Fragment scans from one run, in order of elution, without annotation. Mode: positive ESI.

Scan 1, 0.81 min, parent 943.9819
mz: [332.1699,376.7278,385.1965,403.8030,531.6832,555.7405,562.9426,789.5019,836.2446]
intensity: [10.3,69.0,36.2,100.0,20.7,55.2,55.2,56.9,10.3]

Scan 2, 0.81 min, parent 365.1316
mz: [136.8858,192.1694,289.7171,301.1324,330.1488,336.8951,343.0751,350.8717,365.1348]
intensity: [2.1,14.5,10.7,9.3,4.5,14.1,12.1,14.5,100.0]

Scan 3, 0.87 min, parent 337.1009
mz: [170.0186,225.1044,292.0254,335.2131,337.1047]
intensity: [15.3,17.1,12.0,12.0,100.0]

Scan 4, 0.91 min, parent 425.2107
mz: [187.0664,200.1641,220.0123,233.9208,313.1987,342.8911,355.2100,361.2070,370.6529,371.0707,376.2260,385.3882,425.2072]
intensity: [23.2,13.5,19.4,26.4,14.2,14.8,18.7,18.1,25.8,17.4,27.7,13.5,100.0]

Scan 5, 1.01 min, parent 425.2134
mz: [182.9866,192.8822,229.2113,255.0184,255.7309,259.0454,300.9014,308.0556,328.9028,338.1790,341.2054,352.1745,359.2391,366.1301,387.2192,421.1111,425.2191]
intensity: [22.7,20.0,27.3,22.0,32.7,14.7,13.3,22.0,28.0,18.0,24.0,24.7,21.3,16.7,16.7,4.0,100.0]

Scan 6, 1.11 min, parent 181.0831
mz: [141.9587,151.0333,156.1376,159.8088,159.9720,179.0767,181.0852]
intensity: [100.0,48.9,51.1,58.0,63.6,43.2,22.7]

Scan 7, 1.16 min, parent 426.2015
mz: [166.9082,196.0348,226.0100,230.8894,257.1009,281.1393,282.2985,356.1781,365.1856,366.1561,375.0953,377.0252,401.2113]
intensity: [82.6,71.7,73.9,47.8,100.0,65.2,13.0,95.6,82.6,30.4,69.5,60.8,80.4]

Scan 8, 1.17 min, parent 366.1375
mz: [75.9810,138.0596,164.9316,193.9974,197.1510,271.9153,272.1615,283.1351,296.8132,324.0150,341.2268,343.2261,361.0099,366.1329]
intensity: [25.2,4.1,29.3,25.9,21.1,17.0,20.4,29.9,10.2,22.5,19.1,21.1,17.7,100.0]

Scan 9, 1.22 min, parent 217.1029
mz: [99.0406,105.0332,108.0014,126.9324,136.9325,154.9302,154.9897,157.9824,172.0699,197.1484,199.0870,217.1065]
intensity: [41.1,33.6,23.3,30.8,34.3,19.9,22.6,4.1,23.3,39.7,24.0,100.0]

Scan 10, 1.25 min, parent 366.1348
mz: [87.9599,155.9525,160.8597,172.8147,272.0829,277.0562,285.9420,286.8616,289.0772,300.0592,322.2621,325.8342,334.7796,343.0678,344.0381,366.1300]
intensity: [54.8,85.5,25.8,59.7,43.5,80.6,43.5,54.8,59.7,90.3,53.2,82.2,100.0,79.1,45.2,62.9]

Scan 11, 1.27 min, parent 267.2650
mz: [112.9634,137.0955,141.1662,152.0476,157.0780,179.9807,183.0941,210.1179,229.0242,229.2140,238.0390,265.1381,267.2651]
intensity: [92.2,72.6,96.1,58.8,52.9,78.5,76.5,62.8,100.0,74.5,39.2,90.2,54.9]

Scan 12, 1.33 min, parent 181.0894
mz: [97.9692,120.0979,123.0451,137.0931,139.9580,141.9604,156.1315,159.9679,165.0927]
intensity: [58.8,4.1,33.1,28.4,23.0,100.0,25.0,33.8,23.0]

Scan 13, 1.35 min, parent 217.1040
mz: [141.1283,176.9256,197.0196,214.9372,217.1019]
intensity: [35.8,33.3,40.8,45.0,100.0]

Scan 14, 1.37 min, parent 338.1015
mz: [103.8655,136.0719,137.1396,183.0993,195.1189,201.0969,225.1071,227.1573,246.2178,288.9686,302.3490,304.9537,319.2887,333.4040,335.1762,336.1280,336.1863,338.1031]
intensity: [51.4,24.3,21.6,52.7,44.6,52.7,55.4,17.6,44.6,60.8,41.9,8.1,47.3,27.0,16.2,50.0,55.4,100.0]

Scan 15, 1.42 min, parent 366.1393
mz: [216.1266,233.0721,236.0594,275.0753,282.0545,303.0765,345.2425,347.3129,363.1158]
intensity: [78.7,87.3,91.5,78.7,51.1,100.0,31.9,93.7,85.1]

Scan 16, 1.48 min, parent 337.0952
mz: [210.0745,224.0513,225.0803,249.0430,252.0579,257.2445,283.0982,303.2302,313.2010,320.1679,322.3154,324.9974,335.2893]
intensity: [25.0,62.5,45.3,39.1,43.8,45.3,56.2,100.0,54.7,59.4,68.8,86.0,71.9]

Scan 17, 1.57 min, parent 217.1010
mz: [113.9578,126.9728,140.9087,173.0843,176.9602,178.0076,197.0255,203.1402,215.0542,215.1141,217.1025]
intensity: [38.2,30.9,38.2,49.1,11.8,48.2,38.2,36.4,47.3,38.2,100.0]

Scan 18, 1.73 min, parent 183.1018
mz: [97.9803,112.9549,123.0494,125.9810,137.1000,139.1069,139.9674,141.9612,148.9781,157.9721,159.9671,165.0645]
intensity: [57.6,60.0,41.2,31.8,41.2,44.7,62.3,100.0,63.5,45.9,47.0,36.5]

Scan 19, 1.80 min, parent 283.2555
mz: [103.0740,213.0391,213.9173,217.8947,229.1839,245.0016,257.2351,263.0099,274.2441,281.1261]
intensity: [56.0,64.0,78.0,98.0,78.0,86.0,100.0,16.0,100.0,44.0]

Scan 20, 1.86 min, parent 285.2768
mz: [97.0677,111.0823,151.0088,193.1944,199.2527,201.1084,209.1957,215.1942,225.1073,227.0346,228.9760,243.2445,259.0483,267.1968,283.1465,285.2784]
intensity: [30.9,34.5,28.2,50.9,30.9,42.7,34.5,30.0,29.1,32.7,33.6,40.9,31.8,40.0,46.4,100.0]

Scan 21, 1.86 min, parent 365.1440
mz: [178.9755,221.2479,254.0528,254.0782,270.0577,273.1048,275.0423,282.9176,288.1913,290.2153,306.9279,337.2093,341.2343]
intensity: [73.6,60.4,56.6,20.8,32.1,51.0,64.2,100.0,51.0,98.2,56.6,73.6,58.5]

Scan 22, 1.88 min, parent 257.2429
mz: [95.0042,121.0640,122.8929,133.0338,145.1191,157.1279,181.1522,196.0990,200.8856,219.2011,220.9993,224.1915,239.0535,241.1074,241.1383,252.9532,255.1581,257.2458]
intensity: [37.6,29.6,28.0,31.2,36.0,39.2,36.8,40.8,30.4,36.8,40.8,30.4,30.4,30.4,27.2,34.4,28.8,100.0]

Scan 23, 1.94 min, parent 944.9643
mz: [158.8993,249.1563,392.6702,396.0812,510.7278,653.5480,687.8278,698.7754,775.8489,918.1252,919.8206,937.6349,941.3074]
intensity: [13.3,84.4,44.4,66.7,100.0,86.6,82.2,35.5,68.8,55.6,60.0,46.6,62.2]

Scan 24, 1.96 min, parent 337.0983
mz: [83.0991,191.1828,223.0455,273.1179,287.9107,312.0609,316.2660,321.0589,326.2401,335.1874]
intensity: [87.8,53.6,100.0,95.1,80.5,100.0,85.3,75.6,97.5,90.2]

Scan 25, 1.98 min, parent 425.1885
mz: [80.9092,120.0782,199.0616,242.0167,312.0503,316.2979,331.2164,365.1247,378.9212,379.4367,401.8454]
intensity: [64.4,64.4,50.8,54.2,61.0,67.8,100.0,45.8,89.8,42.4,67.8]

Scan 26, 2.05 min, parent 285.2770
mz: [103.0733,123.1180,153.1318,167.1347,222.0569,243.2352,247.0213,283.1620]
intensity: [89.3,76.6,91.5,89.3,72.3,100.0,87.2,85.1]

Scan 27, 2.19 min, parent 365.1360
mz: [183.0861,199.1600,219.1127,225.8486,269.0186,269.9433,276.9271,297.0261,299.1153,315.2653,319.2963,322.2478,324.1622,331.7747,338.1933,341.2271,363.2145,365.1349]
intensity: [10.2,10.9,9.2,12.4,9.7,7.5,10.9,7.5,8.5,11.7,7.7,13.2,7.5,8.0,9.0,8.5,10.9,100.0]

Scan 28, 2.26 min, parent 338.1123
mz: [113.9896,121.0355,154.0470,232.7593,238.0821,259.2470,264.0148,272.9240,281.1395,296.9986,303.3088,338.1100]
intensity: [16.9,60.0,9.2,41.5,60.0,60.0,63.0,61.5,58.4,46.1,53.8,100.0]

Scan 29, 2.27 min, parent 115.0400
mz: [112.9148,113.0671,115.0397]
intensity: [76.5,100.0,78.4]

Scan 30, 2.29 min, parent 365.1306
mz: [147.0387,153.1244,161.1678,179.0154,179.9727,204.8058,244.9891,250.9470,314.1248,321.2195,322.9627,326.2330,341.2232,363.1385,365.1334]
intensity: [7.9,7.5,11.5,12.9,12.5,19.0,10.0,12.5,13.6,16.8,7.5,20.8,12.5,7.5,100.0]

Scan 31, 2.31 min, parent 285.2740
mz: [130.1591,131.0029,137.1327,149.0535,217.1371,229.2198,237.2288,244.9453,246.8616,257.2604,262.0873,263.0775,283.1517,283.2656]
intensity: [56.9,78.4,100.0,94.1,17.7,60.8,86.3,98.0,58.8,80.4,72.5,60.8,68.6,52.9]

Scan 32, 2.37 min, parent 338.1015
mz: [129.0852,178.8716,209.0892,224.1319,225.0058,225.1252,233.8415,244.9922,262.1262,276.2451,277.0992,290.1102,313.2083,321.3016,336.1429,336.2195]
intensity: [28.3,100.0,73.6,88.6,54.7,98.1,83.0,75.4,62.2,18.9,52.8,22.6,64.1,47.1,11.3,56.6]

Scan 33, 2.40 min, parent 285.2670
mz: [177.1665,178.9566,201.1844,224.0213,244.9919,283.1516]
intensity: [100.0,10.9,78.2,52.7,76.3,63.6]

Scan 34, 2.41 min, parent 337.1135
mz: [89.0064,91.0136,189.1324,198.2255,223.1285,235.0053,237.0295,237.2287,244.9964,273.7034,275.0551,277.1055,294.1171,294.8924,297.3104,308.1422,313.1022,313.1938]
intensity: [46.8,54.8,40.3,64.5,62.9,33.9,98.4,95.1,71.0,62.9,51.6,45.1,100.0,61.3,48.4,82.2,61.3,59.7]

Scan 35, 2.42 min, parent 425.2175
mz: [108.0675,128.9630,139.0388,161.0035,238.1340,258.0303,289.8320,290.7408,331.2271,349.2255,365.1365,365.1778,368.2116,371.0203,375.2147,384.0915,405.2517,417.2756]
intensity: [48.3,70.7,69.0,58.6,79.3,62.1,65.5,100.0,63.8,62.1,50.0,43.1,77.6,60.3,96.5,55.2,69.0,46.5]

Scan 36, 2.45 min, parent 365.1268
mz: [97.8576,105.0719,114.0576,131.0828,137.0582,158.9569,252.2224,266.1210,271.0562,278.3364,278.9178,322.2155,323.0056,334.9361,342.2461]
intensity: [84.2,59.6,57.9,64.9,64.9,54.4,43.9,77.2,70.2,93.0,49.1,57.9,57.9,100.0,54.4]

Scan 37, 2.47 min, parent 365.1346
mz: [120.1153,137.8866,231.0254,252.0643,252.1338,281.1192,309.0479,337.8929,361.8916,363.2636,365.1345]
intensity: [17.6,2.5,20.9,18.0,16.4,20.1,10.7,16.4,13.5,11.5,100.0]

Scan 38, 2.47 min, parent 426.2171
mz: [176.8912,193.0394,257.0849,257.2541,291.0828,292.1000,297.8874,329.0754,341.6534,348.0215,382.0582,397.1194,398.0083,406.1940,410.0984,411.3690,421.4494,426.2146]
intensity: [39.5,69.0,54.9,33.8,62.0,12.7,53.5,43.7,9.9,69.0,59.2,14.1,56.3,53.5,42.3,19.7,12.7,100.0]

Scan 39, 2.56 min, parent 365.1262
mz: [123.9629,136.0486,185.1600,209.0257,209.1954,228.9727,260.0323,267.2648,273.9109,294.9471,307.9955,313.7577,321.1336,332.8700,347.3310,348.1699,363.2405,363.2746]
intensity: [88.1,96.6,100.0,61.0,77.9,76.3,81.4,77.9,76.3,71.2,55.9,96.6,54.2,61.0,88.1,57.6,55.9,52.6]

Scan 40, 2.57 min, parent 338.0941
mz: [115.0502,144.0826,186.9218,220.2806,224.0839,241.9639,244.9919,263.8463,270.9740,273.9307,297.1388,321.2085,331.2125,334.0403]
intensity: [97.9,97.9,83.7,63.2,65.3,65.3,55.1,100.0,91.8,61.2,59.2,67.3,55.1,28.6]

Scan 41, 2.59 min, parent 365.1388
mz: [131.1465,153.0554,154.8309,211.9857,255.9851,262.8161,280.8690,288.0897,323.9469,341.2415,346.0527,346.1378,347.2719,349.8321,365.1349]
intensity: [19.3,21.7,19.3,8.5,17.9,2.8,11.3,12.7,10.4,11.8,8.5,15.1,32.1,6.1,100.0]

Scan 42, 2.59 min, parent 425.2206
mz: [123.0451,138.1765,165.0645,194.9911,207.0564,223.0930,235.9033,239.9743,273.0783,291.0843,293.0805,323.2273,335.1071,345.2830,411.4134,414.9290,423.0403,423.2369]
intensity: [46.1,50.0,38.2,43.4,56.6,50.0,38.2,42.1,51.3,100.0,39.5,44.7,44.7,47.4,57.9,39.5,40.8,42.1]

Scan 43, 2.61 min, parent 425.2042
mz: [120.9523,123.0452,139.0460,150.9257,185.0276,189.0479,205.0881,207.0652,225.1134,243.1205,258.2289,266.1212,274.9071,291.0792,296.0048,313.2172,330.9233,383.7800]
intensity: [85.7,66.1,87.5,73.2,100.0,89.3,71.4,71.4,66.1,51.8,51.8,69.6,60.7,60.7,55.4,80.3,80.3,50.0]

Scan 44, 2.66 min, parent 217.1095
mz: [108.9987,148.0373,168.0753,199.0983,199.9417,215.0571,215.1207,217.1055]
intensity: [14.9,38.8,35.8,20.2,27.6,32.1,19.4,100.0]

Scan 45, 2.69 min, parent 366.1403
mz: [233.0785,234.9144,272.0339,307.2562,323.2350,328.1163,335.0531,357.9275,359.9487,361.9187,363.1314,364.2853,366.1400]
intensity: [53.9,22.4,34.2,21.1,55.3,63.2,28.9,43.4,34.2,50.0,50.0,52.6,100.0]

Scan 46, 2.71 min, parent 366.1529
mz: [195.0275,228.0014,258.0692,269.1168,273.0261,274.1487,281.3232,286.9730,291.0876,292.9651,343.0754,363.9927,364.2624,364.3156]
intensity: [68.9,54.1,63.9,44.3,63.9,60.6,62.3,47.6,100.0,67.2,80.3,55.8,55.8,27.9]

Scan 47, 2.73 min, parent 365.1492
mz: [128.0223,157.1355,225.0209,234.0395,263.0101,298.1558,311.0424,315.1453,316.6700,340.0700,344.9802,349.7469,354.2990,363.1729,363.2298,363.3815]
intensity: [46.0,66.6,58.7,49.2,96.8,30.1,39.7,66.6,100.0,73.0,68.3,79.4,60.3,52.4,57.1,60.3]

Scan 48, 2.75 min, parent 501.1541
mz: [151.0430,231.0468,257.1266,277.1788,279.0741,289.1144,305.1696,315.1451,316.0043,323.0844,358.1342,365.1173,377.1993,449.0891,456.5177,499.1221,499.2688,501.1563]
intensity: [15.0,12.2,10.5,17.4,11.8,14.6,17.1,12.9,13.9,15.3,13.2,15.3,12.2,16.4,13.6,13.9,12.2,100.0]

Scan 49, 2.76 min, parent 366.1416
mz: [110.9753,137.0256,167.9359,168.1423,185.1169,186.1473,189.1245,257.0723,261.0672,306.0255,327.1072,366.1375]
intensity: [44.0,33.0,43.0,45.0,44.0,37.0,38.0,31.0,10.0,22.0,39.0,100.0]

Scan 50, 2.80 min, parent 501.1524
mz: [115.0333,180.0609,181.0906,277.1027,287.9920,311.0634,331.0066,339.0027,362.9339,398.1080,416.1345,417.2192,425.6771,480.2067,484.5475,487.5225,498.1578,501.1576]
intensity: [12.6,19.2,13.8,19.5,15.7,17.2,15.7,6.1,16.9,16.9,13.0,14.2,8.0,9.2,22.2,17.6,8.4,100.0]

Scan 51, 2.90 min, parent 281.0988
mz: [109.0318,121.0858,125.9655,132.0851,132.1263,228.0343,234.2708,234.8164,238.0636,239.1057,247.2341,261.1186,263.0927,265.1349,279.1149]
intensity: [10.7,80.4,10.7,94.6,53.6,58.9,53.6,51.8,92.9,67.9,35.7,69.6,100.0,75.0,92.9]

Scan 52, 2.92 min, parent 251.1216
mz: [115.9572,137.0232,141.0716,194.0890,196.1351,211.9828,234.0819,249.1153,251.1256]
intensity: [20.7,22.7,17.2,17.7,23.6,11.3,18.2,22.2,100.0]

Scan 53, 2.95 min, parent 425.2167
mz: [147.8411,155.0069,181.1280,185.0654,187.0663,220.0328,251.1394,255.1198,265.0733,287.0503,298.1349,332.0683,386.1776,399.1131,408.9506,411.2238,415.6958,425.2203]
intensity: [30.0,30.7,24.3,24.3,24.3,18.6,42.1,23.6,23.6,30.7,25.7,33.6,18.6,27.9,17.1,25.0,31.4,100.0]

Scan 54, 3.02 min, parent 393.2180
mz: [107.0335,127.0064,135.0501,150.0223,153.0555,153.8864,246.1181,249.1311,255.0499,258.7921,285.1382,293.9571,324.8864,333.1392,351.1402,353.1272,357.1970,370.1738]
intensity: [95.4,69.7,69.7,60.6,54.5,60.6,48.5,68.2,56.0,59.1,53.0,50.0,71.2,68.2,69.7,54.5,100.0,48.5]

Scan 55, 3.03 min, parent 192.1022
mz: [96.9403,97.0991,133.0475,133.9628,135.0646,148.0686,149.0511,149.9686,150.0922,155.0441,155.1085,170.0627,172.1220,173.0895,179.0660,181.0718,182.0050,192.1003]
intensity: [11.0,11.3,15.7,12.9,16.0,11.3,12.0,10.7,22.3,15.4,14.1,14.5,6.6,16.0,20.4,11.0,21.1,100.0]

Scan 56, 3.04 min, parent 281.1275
mz: [97.0618,120.9807,125.0958,143.1001,151.0479,187.8947,191.1114,207.0250,216.9906,219.1715,251.0858,263.1261,265.1441,266.1405,266.2574,279.1222]
intensity: [61.1,61.1,38.9,63.9,76.4,8.3,59.7,59.7,40.3,40.3,29.1,61.1,51.4,58.3,48.6,100.0]

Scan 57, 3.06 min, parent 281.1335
mz: [110.9796,120.0795,133.0430,137.0583,182.9919,205.1707,226.0551,232.1464,239.1244,241.8064,242.0789,251.0868,258.9267,264.3287,265.1437,268.0826,271.0695,279.1118]
intensity: [65.3,62.5,76.4,70.9,79.2,61.1,63.9,61.1,59.7,77.8,75.0,72.2,66.7,70.9,72.2,66.7,62.5,100.0]

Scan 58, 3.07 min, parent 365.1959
mz: [96.0390,123.0827,193.0535,194.8830,194.9997,205.1194,223.1379,237.2659,243.1019,246.1245,265.0086,277.9018,287.0977,289.0909,341.1205,346.1605,363.1046,363.2363]
intensity: [58.6,50.0,87.9,100.0,100.0,70.7,69.0,84.5,70.7,79.3,48.3,65.5,56.9,87.9,60.3,58.6,69.0,79.3]

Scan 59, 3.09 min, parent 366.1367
mz: [130.9918,139.0719,182.8143,183.8383,203.8302,211.9483,219.1217,247.8293,251.0923,260.9580,273.2300,321.2091,329.9358,358.2852,366.1349]
intensity: [15.2,52.5,14.1,13.1,41.4,23.2,6.1,14.1,41.4,29.3,21.2,32.3,11.1,52.5,100.0]

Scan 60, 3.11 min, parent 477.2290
mz: [121.0221,131.9796,149.0582,173.0525,201.0093,224.1255,235.0784,238.0447,261.1181,280.1452,297.1592,298.1619,301.0074,303.1141,310.1892,455.1187,475.1353,477.2307]
intensity: [31.8,27.8,25.8,31.8,32.4,25.2,25.8,28.5,35.1,27.1,33.8,31.1,30.5,27.1,25.2,47.7,29.8,100.0]

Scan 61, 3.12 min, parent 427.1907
mz: [97.0989,104.1090,116.0750,159.1173,184.0761,256.0708,264.0951,275.2597,278.2263,283.1581,324.9718,341.2300,359.0871,377.0517,423.9942,425.2115,425.3764,427.1927]
intensity: [38.5,27.5,36.7,39.5,92.7,31.2,36.7,31.2,40.4,38.5,41.3,35.8,38.5,47.7,34.9,100.0,30.3,31.2]

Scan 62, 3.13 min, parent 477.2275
mz: [99.0404,114.0851,114.1085,163.0301,178.1135,187.1531,191.1221,193.0973,265.1442,279.1274,295.1350,321.2440,404.3745,414.9773,441.8504,443.0519,475.2638,477.2263]
intensity: [18.5,16.8,16.8,17.1,15.1,15.1,19.9,17.5,16.8,14.7,19.5,17.8,15.1,16.1,17.1,16.1,15.4,100.0]

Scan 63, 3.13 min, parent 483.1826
mz: [106.0370,123.0427,147.0530,151.0354,208.8788,215.0742,221.0551,225.1069,243.1262,260.0707,260.0996,283.1575,309.1596,337.1064,380.9653,406.0652,419.1232,483.1821]
intensity: [22.3,19.5,20.9,20.5,20.9,18.6,20.5,20.0,16.7,18.1,17.7,22.8,16.7,16.7,22.8,16.7,20.9,100.0]

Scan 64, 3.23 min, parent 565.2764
mz: [181.0450,213.0826,237.1186,257.1362,267.1642,295.0808,316.1847,324.1257,365.1400,379.0260,413.0340,472.1369,474.8004,563.0085,563.1348,563.2167,563.3392,565.2786]
intensity: [24.5,25.8,37.1,24.5,34.4,28.5,25.8,27.1,31.1,27.1,31.1,33.8,27.8,28.5,81.4,59.6,25.8,100.0]

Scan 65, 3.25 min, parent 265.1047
mz: [114.9116,151.0416,158.9921,173.0663,190.0617,193.0976,205.0829,206.0954,209.8468,212.1047,224.0366,225.2806,231.0977,233.0903,244.1114,249.1113,249.1500,250.1116]
intensity: [25.6,26.2,25.6,34.9,26.2,30.2,55.8,30.2,29.1,26.2,29.1,29.7,72.7,36.6,27.9,100.0,30.8,64.6]

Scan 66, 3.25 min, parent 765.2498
mz: [181.0397,196.9835,214.9957,283.0549,296.0013,309.0937,363.2258,383.2030,407.1455,421.1065,441.1653,443.2203,522.6715,533.1666,535.1493,543.6268,557.6754,679.1794]
intensity: [64.9,70.1,59.7,78.9,87.7,66.6,100.0,59.7,77.2,64.9,63.2,71.9,75.4,64.9,84.2,64.9,64.9,63.2]

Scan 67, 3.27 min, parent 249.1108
mz: [116.0572,135.0524,139.0577,141.0717,143.1216,151.0528,156.0544,159.0746,160.0101,172.0593,187.0826,189.1030,197.0673,209.1180,221.1253,231.1030,234.0272,249.1114]
intensity: [14.4,11.3,10.3,24.7,16.4,11.8,10.8,10.8,10.3,15.4,10.3,11.1,10.6,12.8,16.6,15.9,11.3,100.0]

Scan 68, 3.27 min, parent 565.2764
mz: [208.8964,219.0714,244.0554,265.1673,287.1279,309.1706,326.1576,337.1069,343.0972,365.0830,365.1287,429.7974,515.0323,544.1605,563.1426,563.1770,563.2242,565.2789]
intensity: [16.7,13.7,15.0,15.3,14.0,11.7,13.7,11.3,15.0,13.7,17.3,13.0,11.3,13.7,21.3,12.7,17.7,100.0]

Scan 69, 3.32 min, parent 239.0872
mz: [118.9056,121.0815,131.0486,140.0429,141.0717,149.1022,158.0724,160.9531,163.0710,164.0867,174.0650,191.0811,219.1003,220.1007,223.1378,235.9738,237.1463,239.0893]
intensity: [15.7,11.0,13.2,11.7,15.3,12.8,17.8,12.1,16.7,15.3,15.3,17.8,13.9,16.4,12.5,20.6,19.6,100.0]

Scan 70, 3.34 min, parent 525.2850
mz: [122.0404,144.0469,155.9226,158.0748,181.0476,219.1155,239.0801,279.1804,292.9954,295.1393,308.1634,327.1395,345.1796,359.1178,386.9758,389.9140,523.2508,525.2869]
intensity: [22.5,14.0,15.1,15.5,15.9,14.8,14.0,17.3,18.1,17.7,25.5,31.0,20.3,15.9,20.3,19.9,14.8,100.0]

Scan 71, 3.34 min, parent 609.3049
mz: [184.0676,209.1496,217.1020,231.0921,256.1444,264.0502,283.1050,299.1358,307.2313,329.0936,337.1653,353.2056,366.1295,367.1671,395.3090,522.1481,549.7508,609.3076]
intensity: [14.0,16.3,16.9,13.0,15.0,14.3,14.6,14.6,16.6,15.0,13.0,13.3,15.0,14.6,13.6,18.3,13.3,100.0]

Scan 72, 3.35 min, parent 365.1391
mz: [106.8729,109.0734,133.0613,135.0385,137.0641,161.0591,167.0909,170.9983,192.0783,208.0285,209.0776,282.0858,285.0574,290.9345,327.1485,347.2794,363.1763,365.1346]
intensity: [31.5,24.7,26.5,29.6,24.7,28.4,28.4,27.1,21.6,25.3,23.5,29.0,22.8,22.8,25.3,29.6,24.1,100.0]

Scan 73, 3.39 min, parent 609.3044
mz: [145.0998,160.9884,207.0851,239.1210,305.1589,316.1456,323.1479,365.1320,366.1332,369.2335,373.1819,467.1032,469.8560,481.7340,514.1606,568.3054,582.7009,609.3104]
intensity: [15.3,15.6,14.9,15.3,14.6,17.2,13.3,17.2,25.7,18.2,14.6,23.7,14.3,16.6,13.3,20.5,14.0,100.0]

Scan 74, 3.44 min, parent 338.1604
mz: [100.0533,186.0876,245.0702,261.1508,271.0858,280.0892,292.1479,295.0672,295.7685,305.1592,314.0367,321.1697,321.8407,327.1639,329.1588,335.6615,336.1905,338.1608]
intensity: [13.2,11.8,11.8,11.1,10.1,10.8,10.8,12.0,11.8,10.4,10.1,15.3,12.5,10.8,9.4,15.1,12.0,100.0]

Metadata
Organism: Homo sapiens
MS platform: maXis
This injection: extract: ethanol-water (1:1); clinical group: healthy; material: skin swab; method: electrospray ionization (positive), C18 reverse phase, maXis Impact
Data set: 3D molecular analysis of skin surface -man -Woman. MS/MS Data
